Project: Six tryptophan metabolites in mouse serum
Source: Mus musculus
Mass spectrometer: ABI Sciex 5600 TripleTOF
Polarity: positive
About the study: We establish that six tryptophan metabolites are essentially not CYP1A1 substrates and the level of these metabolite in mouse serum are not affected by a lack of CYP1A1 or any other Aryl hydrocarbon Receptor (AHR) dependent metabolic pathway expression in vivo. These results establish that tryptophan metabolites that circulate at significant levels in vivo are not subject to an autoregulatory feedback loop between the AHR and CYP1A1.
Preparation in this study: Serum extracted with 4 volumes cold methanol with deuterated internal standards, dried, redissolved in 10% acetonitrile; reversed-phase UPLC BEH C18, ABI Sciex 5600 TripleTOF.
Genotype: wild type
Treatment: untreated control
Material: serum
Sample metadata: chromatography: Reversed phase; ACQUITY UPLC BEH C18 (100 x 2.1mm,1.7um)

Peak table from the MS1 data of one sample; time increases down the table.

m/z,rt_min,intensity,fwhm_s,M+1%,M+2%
183.1003,6.02,1.4e3,10,-,-
151.0742,6.02,1.2e3,10,-,-
121.0640,6.02,1.1e3,7,-,-
123.0793,6.02,6.1e2,10,-,-
259.1494,6.02,4.6e2,19,-,-
169.0844,6.02,2.8e2,12,-,-
307.0801,6.02,2.0e2,43,-,-
325.1613,6.02,1.7e2,29,-,-
69.0117,6.02,1.2e2,19,-,-
393.1451,6.06,2.2e3,12,-,-
219.0584,6.06,1.7e3,10,-,-
111.0797,6.06,1.6e3,10,-,-
139.0743,6.06,1.3e3,10,-,-
239.0887,6.06,6.2e2,19,-,-
333.1854,6.06,6.0e2,17,-,-
181.0820,6.06,4.0e2,29,-,-
204.0639,6.06,2.8e2,17,-,-
337.1215,6.06,2.3e2,21,-,-
357.1488,6.06,2.2e2,19,-,-
240.0883,6.06,2.0e2,19,-,-
95.0851,6.06,2.0e2,14,-,-
353.1549,6.06,2.0e2,19,-,-
339.1772,6.06,1.4e2,14,-,-
247.1269,6.06,1.1e2,12,-,-
235.0913,6.06,1.0e2,17,-,-
255.1189,6.10,1.7e3,10,-,-
197.1147,6.10,1.2e3,10,-,-
341.1174,6.10,6.2e2,10,-,-
218.2102,6.10,5.2e2,57,-,-
279.1189,6.10,4.8e2,26,-,-
315.1738,6.10,4.0e2,10,-,-
377.1548,6.10,3.7e2,21,-,-
516.2575,6.10,3.7e2,10,-,-
289.1390,6.10,3.5e2,69,-,-
303.1188,6.10,3.3e2,26,-,-
371.1630,6.10,3.1e2,33,-,-
275.1586,6.10,3.0e2,10,-,-
251.1597,6.10,2.8e2,12,-,-
323.1802,6.10,2.8e2,19,-,-
353.1143,6.10,2.6e2,17,-,-
217.1047,6.10,2.6e2,12,-,-
53.8446,6.10,2.6e2,36,-,-
245.0732,6.10,2.5e2,21,-,-
137.0945,6.10,2.5e2,10,-,-
321.1635,6.10,2.4e2,19,-,-
133.1018,6.10,2.2e2,19,-,-
375.1390,6.10,2.0e2,33,-,-
357.1834,6.10,1.9e2,24,-,-
291.1175,6.10,1.9e2,43,-,-
325.1976,6.10,1.9e2,24,-,-
90.5065,6.10,1.7e2,17,-,-
327.1386,6.10,1.7e2,17,-,-
351.1377,6.10,1.7e2,24,-,-
79.0210,6.10,1.6e2,40,-,-
239.1605,6.10,1.2e2,19,-,-
140.9963,6.10,1.2e2,12,-,-
138.9754,6.14,1.2e2,38,-,-
360.2105,6.18,3.2e2,17,-,-
465.1373,6.26,3.6e2,26,-,-
818.4686,6.26,2.4e2,21,-,-
265.1779,6.26,1.4e2,12,-,-
223.0942,6.30,1.0e3,17,-,-
186.1167,6.30,8.1e2,50,-,-
130.0640,6.30,7.6e2,17,-,-
219.1211,6.30,6.7e2,10,-,-
178.0857,6.30,6.3e2,10,-,-
297.1293,6.30,5.7e2,10,-,-
277.1032,6.30,4.9e2,10,-,-
371.1003,6.30,3.4e2,14,-,-
125.0590,6.30,2.9e2,12,-,-
351.1338,6.30,2.3e2,21,-,-
221.0773,6.30,2.2e2,14,-,-
150.0443,6.30,2.0e2,10,-,-
275.0860,6.30,1.9e2,59,-,-
189.0737,6.30,1.8e2,12,-,-
128.9507,6.30,1.8e2,19,-,-
355.1314,6.30,1.8e2,21,-,-
99.9686,6.30,1.7e2,26,-,-
125.9635,6.30,1.7e2,43,-,-
309.2006,6.30,1.5e2,29,-,-
91.0133,6.30,1.2e2,36,-,-
125.0953,6.34,7.9e2,12,-,-
149.0440,6.34,7.5e2,17,-,-
188.0691,6.34,6.7e2,14,-,-
204.1213,6.34,6.6e2,12,-,-
223.0922,6.34,6.4e2,24,-,-
143.1053,6.34,4.1e2,12,-,-
349.1904,6.34,2.1e2,29,-,-
151.0376,6.34,2.1e2,17,-,-
231.0997,6.34,1.9e2,17,-,-
261.1107,6.34,1.6e2,17,-,-
249.1828,6.34,1.4e2,31,-,-
139.0057,6.34,1.3e2,36,-,-
89.9392,6.34,1.2e2,26,-,-
107.0852,6.34,1.0e2,12,-,-
208.0952,6.38,1.2e3,7,-,-
166.0848,6.38,8.2e2,10,-,-
327.1428,6.38,3.2e2,19,-,-
191.0662,6.38,2.6e2,12,-,-
397.1762,6.38,2.4e2,19,-,-
383.2007,6.38,1.5e2,19,-,-
525.2821,6.42,3.5e3,7,-,-
206.0799,6.42,3.0e3,7,-,-
255.1187,6.42,2.4e3,10,-,-
215.1250,6.42,4.9e2,17,-,-
369.1854,6.42,1.5e2,38,-,-
392.2781,6.42,1.2e2,33,-,-
197.1154,6.46,2.3e3,10,-,-
377.2121,6.46,5.1e2,14,-,-
566.3031,6.46,2.2e2,19,-,-
319.1462,6.46,1.7e2,26,-,-
313.9027,6.46,1.7e2,38,-,-
314.1538,6.50,3.9e3,7,-,-
371.1304,6.50,6.6e2,10,-,-
239.1235,6.50,5.8e2,45,-,-
84.9594,6.50,4.5e2,230,-,-
184.0569,6.50,4.3e2,12,-,-
929.5445,6.50,4.1e2,10,-,-
283.1121,6.50,4.1e2,12,-,-
231.0964,6.50,2.9e2,14,-,-
393.2915,6.50,2.3e2,33,-,-
247.0868,6.50,1.9e2,38,-,-
333.1312,6.50,1.9e2,17,-,-
277.1384,6.50,1.8e2,40,-,-
196.0928,6.54,3.4e3,14,-,-
304.2104,6.54,4.9e2,17,-,-
721.4145,6.54,4.4e2,12,-,-
441.1605,6.54,1.8e2,40,-,-
442.1590,6.57,6.5e2,17,-,-
239.0877,6.57,6.1e2,14,-,-
217.1044,6.57,2.6e2,40,-,-
187.1161,6.57,1.7e2,45,-,-
211.0935,6.61,4.1e2,62,-,-
305.1346,6.61,2.6e2,36,-,-
531.7977,6.61,2.1e2,19,-,-
341.0938,6.61,1.4e2,14,-,-
199.0926,6.65,2.2e3,10,-,-
273.0399,6.65,9.3e2,12,-,-
296.1515,6.65,7.4e2,10,-,-
163.1318,6.65,6.8e2,36,-,-
207.0980,6.65,4.2e2,38,-,-
221.1138,6.65,4.2e2,67,-,-
832.4902,6.65,3.6e2,29,-,-
371.1041,6.65,3.2e2,26,-,-
317.1516,6.65,3.2e2,10,-,-
200.0928,6.65,3.2e2,24,-,-
279.1546,6.65,2.9e2,40,-,-
213.1465,6.65,2.6e2,33,-,-
341.1509,6.65,2.4e2,19,-,-
309.2030,6.65,2.3e2,14,-,-
287.1246,6.65,1.8e2,29,-,-
363.1746,6.69,5.6e2,12,-,-
713.4047,6.69,4.9e2,14,-,-
225.1460,6.69,4.5e2,12,-,-
357.1862,6.69,3.8e2,10,-,-
237.1660,6.69,3.4e2,10,-,-
520.3266,6.69,3.3e2,19,-,-
297.1655,6.69,3.2e2,36,-,-
321.1663,6.69,2.9e2,57,-,-
355.1716,6.69,2.4e2,24,-,-
325.1247,6.69,1.5e2,12,-,-
208.0955,6.73,1.4e3,10,-,-
706.3910,6.73,3.2e2,19,-,-
252.1245,6.73,2.1e2,21,-,-
207.1362,6.73,1.6e2,12,-,-
349.1663,6.73,1.3e2,17,-,-
249.1469,6.73,1.2e2,26,-,-
257.1328,6.77,6.7e2,31,-,-
587.3371,6.77,3.5e2,14,69,-
186.9555,6.77,1.5e2,52,-,-
299.1448,6.81,3.1e3,14,-,-
195.0981,6.81,2.3e3,10,-,-
259.1523,6.81,1.1e3,10,-,-
155.1060,6.81,8.6e2,10,-,-
223.0922,6.81,7.1e2,12,-,-
393.2052,6.81,3.6e2,21,-,-
241.1420,6.81,3.1e2,12,-,-
173.0796,6.81,2.6e2,24,-,-
566.2994,6.81,2.6e2,45,-,-
137.0951,6.81,2.5e2,29,-,-
209.0763,6.85,6.2e2,10,-,-
227.1268,6.85,5.9e2,21,-,-
642.8677,6.85,5.5e2,14,-,-
321.1268,6.85,5.1e2,19,-,-
151.0742,6.85,4.4e2,10,-,-
123.0799,6.85,3.8e2,12,-,-
339.1766,6.85,3.5e2,26,-,-
102.0912,6.85,1.7e2,24,-,-
936.0430,6.85,1.5e2,19,-,-
293.0943,6.85,1.4e2,17,-,-
481.2556,6.89,4.2e2,29,-,-
182.9603,6.89,3.1e2,93,-,-
194.1181,6.89,2.7e2,24,-,-
251.1611,6.89,2.7e2,43,-,-
337.1238,6.89,2.6e2,21,-,-
233.1132,6.89,2.4e2,29,-,-
588.2781,6.89,2.3e2,36,-,-
117.9337,6.89,2.1e2,52,-,-
139.0752,6.89,2.0e2,24,-,-
108.0800,6.89,1.8e2,64,-,-
56.9647,6.89,1.8e2,97,-,-
149.0227,6.89,1.7e2,14,-,-
385.1749,6.89,1.6e2,26,-,-
237.1688,6.93,4.6e2,40,-,-
698.9037,6.93,4.3e2,19,-,-
347.2034,6.93,3.7e2,17,-,-
325.1988,6.93,3.0e2,17,-,-
309.1350,6.93,2.8e2,24,-,-
169.1216,6.93,2.5e2,36,-,-
239.1611,6.93,2.4e2,29,-,-
830.4589,6.93,2.2e2,24,-,-
367.1692,6.93,2.0e2,14,-,-
293.1683,6.93,1.8e2,21,-,-
79.0208,6.93,1.6e2,24,-,-
247.1299,6.93,1.3e2,36,-,-
167.1036,6.97,1.0e3,12,-,-
109.1005,6.97,8.4e2,10,-,-
235.1287,6.97,3.9e2,62,-,-
657.8691,6.97,1.5e2,17,-,-
436.1559,7.01,1.2e3,12,-,-
267.1181,7.01,7.1e2,26,-,-
351.2116,7.01,3.1e2,36,-,-
578.3032,7.01,2.4e2,12,-,-
131.0483,7.05,3.9e3,7,-,-
441.1112,7.05,3.1e3,10,-,-
383.1091,7.05,1.7e3,7,-,-
419.1287,7.05,1.0e3,10,-,-
211.1316,7.05,5.6e2,31,-,-
125.9854,7.05,4.8e2,33,-,-
205.0817,7.05,4.4e2,10,-,-
281.1702,7.05,3.7e2,14,-,-
277.1402,7.05,3.3e2,14,-,-
339.1719,7.05,3.3e2,17,-,-
217.0789,7.05,3.1e2,21,-,-
297.1651,7.05,3.0e2,12,-,-
267.1549,7.05,2.7e2,57,-,-
594.8431,7.05,2.4e2,14,-,-
116.0704,7.05,1.8e2,17,-,-
85.9409,7.05,1.7e2,14,-,-
219.0974,7.05,1.7e2,33,-,-
72.9369,7.05,1.6e2,83,-,-
53.8440,7.05,1.5e2,14,-,-
236.1657,7.09,2.0e3,38,-,-
199.1304,7.09,5.2e2,12,-,-
177.0879,7.09,3.4e2,12,-,-
465.2595,7.09,3.1e2,10,-,-
754.4293,7.09,3.1e2,19,-,-
197.0779,7.09,1.9e2,14,-,-
177.1259,7.09,1.6e2,26,-,-
283.1142,7.09,1.4e2,24,-,-
371.1008,7.09,1.3e2,14,-,-
273.1650,7.13,8.4e2,14,20,-
193.1199,7.13,3.7e2,48,-,-
809.9619,7.13,3.2e2,19,-,-
649.8696,7.17,2.9e2,33,-,-
186.2202,7.21,2.3e3,24,12,-
329.1538,7.21,1.1e3,12,-,-
705.4025,7.21,3.5e2,29,67,-
363.1444,7.21,2.4e2,12,-,-
307.1837,7.21,2.0e2,12,-,-
650.3736,7.25,7.8e2,12,-,-
976.5657,7.25,5.9e2,17,-,-
199.0928,7.25,5.8e2,24,-,-
865.5008,7.25,5.1e2,12,-,-
257.1359,7.25,4.3e2,24,-,-
391.2265,7.25,3.9e2,17,-,-
377.1574,7.25,3.0e2,14,-,-
321.1280,7.29,2.5e3,10,-,-
149.0442,7.29,1.1e3,7,-,-
227.0577,7.33,3.6e3,10,-,-
135.0796,7.33,3.6e3,7,-,-
283.0496,7.33,3.0e3,10,-,-
107.0850,7.33,3.0e3,7,-,-
288.0518,7.33,2.1e3,10,30,-
139.0058,7.33,1.2e3,10,-,-
255.0563,7.33,1.2e3,10,-,-
243.0294,7.33,8.7e2,14,-,-
164.0548,7.33,7.0e2,7,-,-
337.1602,7.33,5.9e2,50,-,-
305.1350,7.33,4.1e2,71,-,-
341.1527,7.33,3.6e2,38,-,-
319.1468,7.33,3.2e2,29,-,-
592.3123,7.33,3.1e2,29,-,-
367.1695,7.33,2.6e2,29,-,-
353.1536,7.33,2.3e2,26,-,-
601.2578,7.37,1.3e3,10,-,-
213.1083,7.37,9.8e2,40,-,-
253.1056,7.37,9.5e2,10,-,-
323.1440,7.37,6.0e2,24,-,-
509.2254,7.37,5.7e2,12,-,-
816.4742,7.37,5.7e2,17,76,-
355.1682,7.37,5.1e2,36,-,-
285.1299,7.37,4.9e2,29,-,-
761.4375,7.37,4.4e2,21,-,-
361.1598,7.37,3.7e2,21,-,-
578.3051,7.37,2.9e2,29,-,-
303.1154,7.37,2.5e2,17,-,-
343.1685,7.37,2.5e2,50,-,-
936.0346,7.37,2.4e2,21,-,-
225.1118,7.37,2.0e2,14,-,-
273.1686,7.41,3.2e3,10,-,-
311.1445,7.41,1.7e3,10,-,-
277.1018,7.41,1.2e3,21,-,-
271.1517,7.41,1.0e3,12,-,-
229.1404,7.41,7.9e2,21,-,-
155.1063,7.41,5.7e2,26,-,-
109.1005,7.41,4.9e2,19,-,-
191.1050,7.41,4.9e2,21,-,-
379.1715,7.41,3.6e2,19,-,-
291.1185,7.41,3.4e2,33,-,-
245.0693,7.41,2.9e2,17,-,-
205.0837,7.41,2.4e2,21,-,-
195.0983,7.45,2.3e3,7,-,-
167.1057,7.45,5.7e2,17,-,-
872.5052,7.45,4.4e2,14,-,-
219.1009,7.45,3.2e2,10,-,-
207.0995,7.45,2.8e2,14,-,-
305.1647,7.45,2.7e2,31,-,-
351.1390,7.45,2.5e2,29,-,-
163.1322,7.49,1.1e3,7,-,-
237.1088,7.49,1.1e3,10,-,-
233.1364,7.53,3.0e3,12,-,-
269.1339,7.53,2.3e3,10,15,-
211.1314,7.53,1.5e3,10,-,-
278.1947,7.53,3.2e2,10,-,-
275.1600,7.53,1.8e2,17,-,-
435.2515,7.56,4.3e2,14,-,-
184.9845,7.56,2.2e2,21,-,-
183.1006,7.56,1.7e2,17,-,-
281.1689,7.56,1.6e2,19,-,-
202.2152,7.60,3.6e3,17,19,-
480.2742,7.60,1.1e3,33,-,-
650.3192,7.60,6.3e2,21,-,-
983.0750,7.60,2.9e2,14,90,-
554.2410,7.60,2.8e2,12,-,-
355.1750,7.60,2.4e2,14,-,-
243.1188,7.60,2.1e2,14,-,-
96.9603,7.60,1.7e2,26,-,-
335.1191,7.68,4.0e2,48,-,-
195.0985,7.72,1.6e3,10,-,-
988.2312,7.72,7.0e2,10,-,-
373.1802,7.72,6.6e2,10,-,-
451.1191,7.72,4.4e2,12,-,-
265.1036,7.72,3.9e2,14,-,-
539.2789,7.72,2.1e2,26,-,-
367.0207,7.76,2.0e3,10,-,-
323.0572,7.76,1.5e3,12,-,-
361.0039,7.76,1.4e3,12,-,-
179.1052,7.76,9.3e2,10,-,-
386.0522,7.76,6.7e2,17,-,-
245.1133,7.76,6.6e2,14,-,-
416.9928,7.76,6.4e2,12,-,-
243.1001,7.76,4.9e2,12,-,-
238.1405,7.76,3.9e2,17,-,-
397.1798,7.76,3.7e2,17,-,-
235.0933,7.76,2.7e2,17,-,-
387.1968,7.76,1.5e2,19,-,-
163.0750,7.80,1.3e3,12,-,-
221.1141,7.80,4.1e2,121,-,-
339.1398,7.80,3.3e2,14,-,-
392.2864,7.80,3.3e2,45,-,-
413.2634,7.80,2.2e2,26,-,-
173.0781,7.80,1.6e2,26,-,-
332.2115,7.84,9.9e2,19,-,-
311.1447,7.84,7.0e2,12,-,-
996.5866,7.84,5.9e2,14,-,-
479.2829,7.84,5.5e2,10,-,-
885.5203,7.84,4.4e2,19,-,-
255.1570,7.84,3.9e2,24,-,-
209.1532,7.84,2.9e2,12,-,-
560.2620,7.84,2.6e2,24,-,-
186.1156,7.84,2.1e2,19,-,-
115.9627,7.84,1.8e2,26,-,-
85.9409,7.84,1.7e2,14,-,-
309.2263,7.88,1.1e3,17,-,-
177.1270,7.88,5.7e2,17,-,-
186.2210,7.92,2.4e3,7,-,-
329.1565,7.92,5.5e2,19,-,-
393.1781,7.92,3.4e2,17,-,-
140.9616,7.92,2.0e2,19,-,-
161.0952,7.96,1.2e3,10,-,-
949.5685,7.96,4.7e2,21,-,-
341.1562,7.96,3.4e2,57,-,-
84.9945,7.96,2.2e2,55,-,-
138.9770,7.96,1.9e2,52,-,-
95.0854,7.96,1.8e2,33,-,-
319.1526,8.00,6.6e2,19,-,-
279.1196,8.00,6.3e2,12,-,-
920.5530,8.00,4.3e2,10,-,-
975.5644,8.00,4.2e2,14,-,-
275.1605,8.00,4.1e2,10,-,-
324.1472,8.00,3.8e2,12,-,-
143.0880,8.00,3.7e2,36,-,-
343.1681,8.00,3.7e2,17,-,-
219.0980,8.00,3.4e2,36,-,-
296.1527,8.00,2.8e2,29,-,-
333.2085,8.00,2.2e2,21,-,-
283.1144,8.00,1.9e2,33,-,-
223.0929,8.04,7.8e2,14,-,-
257.1345,8.04,5.5e2,17,-,-
